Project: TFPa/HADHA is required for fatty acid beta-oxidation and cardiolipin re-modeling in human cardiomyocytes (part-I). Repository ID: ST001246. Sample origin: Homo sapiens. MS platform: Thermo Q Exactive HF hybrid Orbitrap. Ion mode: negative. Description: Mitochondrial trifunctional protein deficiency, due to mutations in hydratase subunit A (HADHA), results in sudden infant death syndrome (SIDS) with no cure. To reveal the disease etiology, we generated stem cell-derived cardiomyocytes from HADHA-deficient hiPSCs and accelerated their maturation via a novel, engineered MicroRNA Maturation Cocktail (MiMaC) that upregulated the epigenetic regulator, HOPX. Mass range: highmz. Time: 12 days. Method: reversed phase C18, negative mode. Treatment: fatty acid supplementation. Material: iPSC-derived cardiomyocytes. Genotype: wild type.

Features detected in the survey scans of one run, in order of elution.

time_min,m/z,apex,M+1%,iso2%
5.46,1651.1696,1.6e4,-,-
5.46,1763.1807,1.5e4,76,-
5.46,1964.9466,1.4e4,78,-
5.46,1236.0245,3.0e4,85,63
5.46,1365.9532,1.5e4,-,-
5.47,1260.0242,4.2e4,94,-
5.47,1659.1719,3.3e4,-,-
5.47,1704.2183,2.6e4,103,73
5.47,1378.4591,1.4e4,65,-
5.48,1722.1887,5.5e4,99,71
5.48,1369.8564,2.3e4,80,-
5.48,1576.1371,7.5e4,-,-
5.48,1736.2054,4.9e4,97,63
5.48,1635.1768,3.3e4,-,-
5.48,1650.1612,2.2e4,-,-
5.48,1652.1862,1.9e4,65,-
5.48,1749.1896,1.7e4,47,-
5.48,1708.1749,1.7e4,110,-
5.48,1754.1712,1.5e4,70,-
5.48,1780.1856,1.5e4,-,-
5.48,1525.1624,1.3e4,-,-
5.48,1712.2033,8.4e4,102,70
5.48,1382.1181,3.4e4,84,43
5.48,1563.2028,2.2e4,-,-
5.48,1774.1756,2.0e4,76,20
5.48,1762.1900,1.6e4,-,-
5.48,1499.0610,1.5e4,-,-
5.48,1766.1755,1.5e4,102,80
5.49,1626.1724,6.4e4,88,-
5.49,1577.2226,4.2e4,-,-
5.49,1312.0557,3.7e4,84,42
5.49,1599.1433,3.4e4,-,-
5.49,1689.1790,2.9e4,74,-
5.49,1597.1209,2.4e4,-,-
5.49,1740.1789,1.6e4,90,-
5.49,1574.1337,7.3e4,106,-
5.49,1518.0908,6.1e4,87,39
5.49,1474.0629,6.0e4,92,-
5.49,1684.1718,4.0e4,108,-
5.49,1781.1932,2.2e4,-,-
5.49,1368.1023,1.5e4,83,-
5.49,1457.1428,1.8e4,65,-
5.49,1675.1591,1.8e4,-,-
5.50,1514.1409,2.7e4,-,-
5.50,1521.1457,1.4e4,-,-
5.50,1593.1278,4.6e4,-,-
5.50,1506.1348,3.6e4,-,-
5.50,1594.1120,3.3e4,-,-
5.50,1567.1067,2.8e4,85,56
5.50,1533.0940,1.6e4,-,-
5.50,1691.1474,1.3e4,-,-
5.51,1572.2052,1.4e4,-,-
5.51,1464.0348,7.3e4,76,-
5.51,1453.1350,5.2e4,-,-
5.51,1449.1379,4.6e4,45,-
5.51,1566.1078,3.8e4,-,-
5.51,1520.1363,2.3e4,-,-
5.51,1573.1089,1.8e4,-,-
5.52,1588.1057,2.4e4,-,-
5.53,1329.9262,1.8e4,97,46
5.53,1249.8147,7.3e4,71,31
5.53,1570.1021,6.9e4,87,47
5.53,1638.2103,6.3e4,108,-
5.53,1452.1296,5.1e4,-,-
5.53,1612.1956,4.0e4,88,-
5.53,1462.0717,3.7e4,68,-
5.53,1539.1494,2.4e4,-,-
5.53,1595.1094,2.3e4,127,-
5.53,1363.0598,2.3e4,103,50
5.53,1464.1253,2.0e4,-,-
5.53,1275.8289,1.8e4,-,-
5.53,1652.0939,1.8e4,-,-
5.53,1666.1142,1.7e4,59,73
5.53,1440.0401,1.6e4,-,-
5.53,1349.8330,1.4e4,60,44
5.53,1624.1663,5.0e4,97,-
5.53,1497.1173,4.3e4,61,-
5.53,1490.0566,3.7e4,-,-
5.53,1379.9944,2.0e4,-,-
5.53,1660.1201,1.4e4,-,-
5.54,1530.1383,7.5e4,52,-
5.54,1514.0514,2.8e4,95,-
5.54,1620.1171,5.6e4,97,-
5.54,1658.2285,2.7e4,-,-
5.54,1546.1053,2.4e4,-,-
5.54,1499.1556,1.7e4,-,-
5.54,1623.1315,1.6e4,-,-
5.55,1543.0937,6.8e4,-,-
5.55,1608.1228,6.5e4,102,-
5.55,1563.1510,4.6e4,-,-
5.55,1702.1212,1.3e4,114,64
5.55,1710.1183,1.7e4,88,-
5.55,1638.0792,2.2e4,-,-
5.55,1552.3653,1.4e4,-,-
5.55,1498.1482,2.3e4,47,-
5.56,1577.1356,5.4e4,-,-
5.56,1660.1547,4.3e4,-,-
5.56,1380.9385,2.8e4,-,-
5.56,1659.1413,2.5e4,-,-
5.56,1337.8908,1.7e4,-,-
5.56,1283.8079,7.8e4,-,-
5.56,1343.8325,4.5e4,-,-
5.56,1265.8548,3.2e4,-,-
5.56,1441.0274,2.9e4,-,-
5.56,1662.1542,2.1e4,41,-
5.56,1482.0764,1.9e4,-,-
5.57,1540.0812,4.0e4,-,-
5.57,1535.2743,3.5e4,-,-
5.58,1534.8529,5.4e4,-,-
5.58,1480.0783,2.6e4,103,-
5.58,1211.7507,3.8e4,85,-
5.59,1533.8510,6.6e4,-,-
5.59,1534.3170,6.5e4,84,45
5.59,1306.0625,5.1e4,64,29
5.59,1531.0951,4.7e4,-,-
5.59,1327.8087,3.8e4,83,33
5.59,1266.8587,3.7e4,46,-
5.59,1379.9287,3.3e4,-,-
5.59,1470.0675,3.3e4,-,-
5.59,1284.8129,3.0e4,45,-
5.59,1534.3834,2.4e4,88,-
5.59,1290.8800,2.3e4,104,-
5.59,1533.7851,2.0e4,257,-
5.59,1338.8989,1.8e4,-,-
5.59,1532.9727,1.7e4,-,-
5.59,1650.0230,1.4e4,-,-
5.59,1626.0612,1.4e4,-,-
5.59,1355.8316,1.3e4,-,-
5.59,1611.1403,5.7e4,-,-
5.59,1632.0479,5.3e4,115,-
5.59,1491.0512,4.5e4,-,-
5.59,1317.7781,2.5e4,-,-
5.59,1344.8223,2.0e4,-,-
5.59,1381.9444,2.0e4,-,-
5.59,1603.1608,1.5e4,-,-
5.59,1278.8203,1.3e4,-,-
5.59,1444.0399,1.5e4,-,-
5.59,1589.1509,1.5e4,-,-
5.60,1573.0437,1.9e4,-,-
5.61,1595.2125,1.5e4,133,-
5.61,1515.1022,2.7e4,-,-
5.61,1638.0615,4.5e4,95,78
5.61,1353.8254,2.3e4,91,-
5.61,1624.0502,2.1e4,102,-
5.61,1318.7835,1.6e4,92,51
5.62,1566.1017,7.7e4,86,-
5.62,1587.1362,7.1e4,56,-
5.62,1612.1432,3.1e4,55,-
5.62,1572.0382,2.0e4,-,-
5.62,1590.0304,1.7e4,131,87
5.62,1610.1363,6.8e4,-,-
5.62,1614.0659,3.7e4,91,101
5.62,1344.7966,2.4e4,93,61
5.62,1618.0364,1.8e4,130,-
5.62,1389.0768,1.6e4,-,-
5.62,1595.1075,1.4e4,-,-
5.62,1471.0801,1.3e4,-,-
5.62,1590.1794,1.3e4,-,-
5.62,1572.0548,1.6e4,-,-
5.62,1434.0909,1.5e4,84,-
5.62,1647.1472,1.4e4,-,-
5.63,1617.0510,3.1e4,-,-
5.63,1597.1219,1.5e4,-,-
5.63,1539.1556,5.8e4,-,-
5.63,1546.0971,3.2e4,-,-
5.63,1626.0573,2.2e4,52,84
5.63,1482.0553,1.8e4,69,-
5.64,1632.1393,1.8e4,87,-
5.64,1622.0513,1.4e4,91,-
5.65,1568.1212,7.0e4,79,-
5.65,1369.8094,6.2e4,89,55
5.65,1592.1296,5.9e4,-,-
5.65,1379.8403,4.3e4,80,41
5.65,1609.0596,2.8e4,-,-
5.65,1584.0474,2.4e4,-,-
5.65,1595.1313,2.4e4,75,-
5.65,1590.0930,2.3e4,-,-
5.65,1396.8475,2.0e4,64,18
5.65,1603.0597,1.8e4,-,-
5.65,1574.0294,1.7e4,84,68
5.65,1618.1450,2.9e4,90,-
5.65,1598.0745,2.7e4,86,-
5.65,1499.1319,2.1e4,-,-
5.65,1682.0696,1.4e4,-,-
5.65,1587.0580,2.3e4,94,-
5.66,1548.1774,5.8e4,-,-
5.66,1608.0750,3.8e4,-,-
5.66,1593.1314,3.2e4,136,97
5.66,1591.1059,2.7e4,-,-
5.66,1464.0737,1.7e4,-,-
5.66,1674.0613,1.3e4,106,65
5.67,1745.1559,1.8e4,138,75
5.67,1465.0862,1.8e4,-,-
5.67,1390.0796,1.3e4,-,-
5.67,1606.0766,5.8e4,97,-
5.67,1600.0618,5.8e4,104,53
5.67,1549.0747,2.4e4,-,-
5.67,1425.0328,2.3e4,-,-
5.67,1532.1619,2.0e4,102,31
5.67,1251.8682,1.9e4,51,-
5.67,1278.8210,1.4e4,-,-
5.67,1610.0533,1.9e4,-,-
5.67,1501.0794,4.1e4,-,-
5.67,1503.3260,3.3e4,-,-
5.68,1501.8686,3.7e4,-,-
5.68,1592.0592,2.5e4,99,-
5.68,1652.1178,1.3e4,-,-
5.68,1399.0888,5.4e4,44,-
5.68,1363.9470,4.1e4,85,66
5.68,1314.0732,2.6e4,80,49
5.68,1548.0746,1.9e4,-,-
5.68,1683.0691,1.6e4,50,-
5.69,1502.3208,3.6e4,-,-
5.69,1274.8866,3.1e4,75,42
5.69,1426.0345,2.1e4,-,-
5.69,1502.3859,1.5e4,204,-
5.69,1321.8966,1.4e4,111,77
5.69,1282.8299,1.4e4,-,-
5.69,1249.8625,4.0e4,105,-
5.69,1592.1363,2.9e4,-,-
5.69,1287.0751,2.3e4,121,82
5.69,1628.1707,1.7e4,-,-
5.69,1320.0829,1.6e4,-,-
5.69,1216.7891,1.4e4,-,-
5.69,1463.1250,7.4e4,48,14
5.69,1290.0710,7.4e4,101,37
5.69,1573.1822,5.0e4,55,-
5.69,1636.1525,1.6e4,-,-
5.69,1262.8280,1.4e4,-,-
5.69,1558.1342,1.3e4,-,-
5.70,1499.0613,5.3e4,108,-
5.70,1509.1643,1.4e4,-,-
5.70,1597.1900,1.3e4,-,-
5.70,1626.1469,2.5e4,-,-
5.70,1501.0872,2.5e4,-,-
5.71,1644.1554,7.3e4,95,-
5.71,1572.1748,5.5e4,-,-
5.71,1444.1152,4.0e4,-,-
5.71,1630.1319,3.3e4,-,-
5.71,1614.2065,3.1e4,93,-
5.71,1533.1235,2.7e4,-,-
5.71,1627.1539,2.5e4,-,-
5.71,1587.1727,2.4e4,-,-
5.71,1560.1403,2.4e4,89,-
5.71,1474.1487,2.0e4,27,-
5.71,1485.0972,1.7e4,-,-
5.71,1637.1606,1.5e4,-,-
5.72,1600.1851,2.2e4,87,-
5.72,1585.0500,1.8e4,-,-
5.72,1582.1684,1.8e4,-,-
5.72,1613.0927,1.4e4,-,-
5.72,1666.2256,1.4e4,-,-
5.72,1615.0995,1.3e4,-,-
5.73,1579.1440,8.1e4,-,-
5.73,1570.1546,7.1e4,85,-
5.73,1646.1504,4.9e4,83,65
5.73,1620.1034,2.8e4,86,79
5.73,1631.1371,2.8e4,-,-
5.73,1549.1938,2.4e4,-,-
5.73,1576.2030,2.2e4,54,-
5.73,1490.1494,2.1e4,-,-
5.73,1664.2310,1.8e4,87,-
5.73,1682.2369,2.7e4,96,-
5.73,1668.2226,1.9e4,91,-
5.73,1652.1876,1.9e4,80,61
5.73,1658.1890,1.8e4,85,90
5.73,1632.0994,1.5e4,80,-
5.73,1640.2139,1.5e4,95,-
5.74,1598.2057,2.2e4,93,-
5.74,1670.1758,4.0e4,-,-
5.74,1539.1649,1.7e4,-,-
5.74,1656.1526,1.6e4,-,-
5.75,1560.1799,1.5e4,-,-
5.75,1671.1796,4.2e4,82,66
5.75,1592.1929,3.7e4,88,-
5.75,1684.2295,3.0e4,83,69
5.75,1586.1699,2.7e4,-,-
5.75,1424.1122,2.0e4,54,-
5.75,1630.1792,1.6e4,84,-
5.75,1698.2136,1.5e4,76,-
5.75,1635.0667,1.4e4,90,-
5.75,1662.1213,1.4e4,-,-
5.75,1601.1652,1.4e4,-,-
5.75,1616.2230,9.1e4,94,63
5.75,1604.1597,8.1e4,97,72
5.75,1580.1473,7.0e4,77,60
5.75,1602.2146,5.4e4,94,-
5.75,1607.1495,4.2e4,86,56
5.75,1574.2158,3.1e4,100,-
5.75,1538.1891,3.1e4,-,-
5.75,1394.0956,2.8e4,80,36
5.75,1620.2007,2.7e4,-,-
5.75,1597.1683,1.9e4,-,-
5.75,1442.0574,1.5e4,-,-
5.75,1633.2042,1.4e4,103,101
5.75,1594.1634,2.7e4,-,-
5.75,1650.1570,1.6e4,86,-
5.75,1643.2186,1.4e4,-,-
5.75,1418.0616,1.3e4,-,-
5.76,1640.1029,1.6e4,71,-
5.76,1537.1930,5.4e4,-,-
5.77,1663.1257,1.4e4,79,73
5.77,1536.1903,5.0e4,-,-
5.77,1350.0319,4.7e4,88,44
5.77,1448.0429,4.1e4,94,-
5.77,1534.1436,3.5e4,73,-
5.77,1583.1365,3.3e4,95,-
5.77,1592.1722,2.4e4,-,-
5.77,1373.0164,2.1e4,42,-
5.77,1642.2263,1.8e4,-,-
5.77,1632.1951,1.7e4,-,-
5.77,1649.1505,1.6e4,-,-
5.77,1443.0647,1.4e4,-,-
5.77,1419.0769,1.4e4,-,-
5.77,1636.0703,1.3e4,104,-
5.77,1561.1858,1.5e4,-,-
5.77,1621.1873,1.4e4,-,-
5.78,1372.0138,2.6e4,-,-
5.78,1450.0581,5.2e4,84,-
5.79,1570.1217,3.6e4,71,-
5.79,1427.8414,2.5e4,64,24
5.79,1508.1318,2.4e4,51,-
5.79,1209.7319,1.5e4,-,-
5.79,1328.0876,8.9e4,81,48
5.79,1513.1449,7.9e4,-,-
5.79,1331.8188,7.1e4,62,-
5.79,1321.7917,3.3e4,61,55
5.79,1286.8138,2.5e4,45,26
5.79,1597.1352,2.3e4,66,40
5.79,1549.1782,2.3e4,-,-
5.79,1264.6580,2.2e4,52,-
5.79,1413.8238,2.1e4,60,-
5.79,1371.8556,2.1e4,87,-
5.79,1613.0873,2.0e4,58,55
5.79,1283.8209,1.8e4,75,-
5.79,1367.8189,1.7e4,64,-
5.79,1434.0932,1.7e4,-,-
5.79,1294.0682,1.6e4,88,-
5.79,1592.0986,1.6e4,-,-
5.79,1562.0607,1.5e4,88,63
5.79,1587.0704,1.5e4,-,-
5.79,1349.8159,1.4e4,41,-
5.79,1646.1417,1.4e4,-,-
5.79,1585.0551,1.4e4,-,-
5.79,1318.0656,1.3e4,-,-
5.79,1361.7991,1.3e4,64,-
5.79,1378.0547,7.6e4,-,-
5.79,1596.1524,3.3e4,-,-
5.79,1621.1644,1.9e4,85,-
5.79,1961.3347,1.5e4,112,77
5.79,1356.1404,1.3e4,99,-
5.80,1535.0419,1.8e4,61,-
5.80,1285.8127,3.3e4,-,-
5.80,1466.0556,2.8e4,87,-
5.80,1379.0568,2.3e4,-,-
5.80,1620.1634,1.9e4,-,-
5.80,1264.3340,1.4e4,63,-
5.81,1987.3467,6.7e4,121,78
5.81,1514.1540,6.3e4,66,-
5.81,1444.0769,6.1e4,89,-
5.81,1468.0739,5.3e4,82,-
5.81,1507.0413,4.7e4,66,52
5.81,1460.1078,4.2e4,86,43
5.81,1482.0056,3.0e4,69,56
5.81,1279.8251,2.5e4,-,-
5.81,1487.0363,1.9e4,84,56
5.81,1574.0498,1.7e4,90,106
5.81,1626.5939,1.6e4,-,-
5.81,1401.0335,1.6e4,-,-
5.81,1215.7757,1.4e4,-,-
5.81,1516.0668,9.2e4,90,-
5.81,1344.0817,6.7e4,95,49
5.81,1457.1049,5.4e4,38,21
5.81,1490.0699,5.1e4,-,-
5.81,1240.0567,5.1e4,69,-
5.81,1626.0786,2.0e4,-,-
5.81,1532.0263,2.0e4,78,-
5.81,1440.0855,1.9e4,-,-
5.81,1375.0150,1.8e4,-,-
5.81,1628.9616,1.6e4,73,54
5.81,1370.8618,1.4e4,-,-
5.81,1593.1205,1.3e4,-,-
5.82,1322.0898,7.6e4,33,-
5.82,1556.0554,5.0e4,94,65
5.82,1566.0844,3.8e4,104,-
5.82,1551.0442,3.3e4,-,-
5.82,1313.9283,1.7e4,-,-
5.82,1537.0465,1.7e4,-,-
5.82,1832.2893,1.4e4,137,-
5.82,1734.7321,1.3e4,-,-
5.83,1549.1460,1.8e4,-,-
5.84,1491.1011,3.6e4,-,-
5.84,1540.0931,3.5e4,-,-
5.84,1453.2554,2.8e4,-,-
5.84,1432.0829,2.0e4,-,-
5.84,1618.0494,1.7e4,-,-
5.84,1242.0627,1.4e4,-,-
5.84,1252.8838,1.3e4,-,-
5.84,1510.1191,4.2e4,-,-
5.84,1347.0682,3.8e4,82,-
